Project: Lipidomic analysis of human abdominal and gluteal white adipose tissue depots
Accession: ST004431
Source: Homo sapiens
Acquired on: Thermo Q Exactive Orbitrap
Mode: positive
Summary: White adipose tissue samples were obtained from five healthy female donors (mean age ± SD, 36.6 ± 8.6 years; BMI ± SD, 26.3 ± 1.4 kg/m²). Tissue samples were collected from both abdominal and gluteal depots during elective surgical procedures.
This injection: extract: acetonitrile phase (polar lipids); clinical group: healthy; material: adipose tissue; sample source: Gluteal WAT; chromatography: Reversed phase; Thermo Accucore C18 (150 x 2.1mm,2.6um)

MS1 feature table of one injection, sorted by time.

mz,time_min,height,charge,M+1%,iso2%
829.6179,5.92,2.7e5,1,50,-
479.3739,5.92,1.3e5,-,-,-
448.3365,5.92,1.1e5,-,-,-
600.5213,5.92,8.7e4,-,-,-
375.3476,5.92,8.4e4,-,-,-
538.1462,5.92,6.5e4,-,-,-
860.6687,5.96,4.3e5,1,46,-
298.3111,5.96,2.6e5,-,-,-
824.6631,5.96,1.7e5,1,56,-
392.3742,5.96,1.3e5,-,-,-
490.3463,5.96,8.5e4,-,-,-
363.3111,5.96,5.6e4,-,-,-
478.1793,6.01,2.6e5,1,38,27
640.3945,6.01,1.4e5,-,-,-
419.3322,6.01,1.0e5,2,67,-
439.8171,6.01,7.4e4,-,-,-
816.6423,6.05,3.8e5,1,48,-
485.3612,6.05,2.2e5,-,-,-
601.4414,6.05,6.6e4,-,-,-
837.6587,6.05,6.1e4,-,-,-
567.4201,6.09,1.7e5,-,-,-
560.8734,6.09,7.3e4,-,-,-
553.8964,6.09,6.4e4,-,-,-
772.6162,6.14,4.1e5,1,44,-
430.8550,6.14,4.5e4,-,-,-
481.2854,6.18,3.9e5,1,31,-
419.7758,6.18,6.2e4,-,-,-
417.3476,6.18,5.4e4,-,-,-
482.8567,6.18,5.1e4,-,-,-
728.5898,6.23,3.9e5,1,43,-
497.2593,6.23,1.1e5,-,-,-
427.8477,6.23,5.3e4,-,-,-
477.0977,6.23,4.7e4,-,-,-
334.8764,6.27,5.8e4,-,-,-
311.2572,6.27,4.7e4,-,-,-
707.5951,6.32,3.2e5,-,-,-
751.6212,6.32,2.7e5,1,48,-
454.4630,6.32,1.1e5,-,-,-
256.9627,6.32,4.6e4,-,-,-
457.2727,6.36,5.0e5,1,28,-
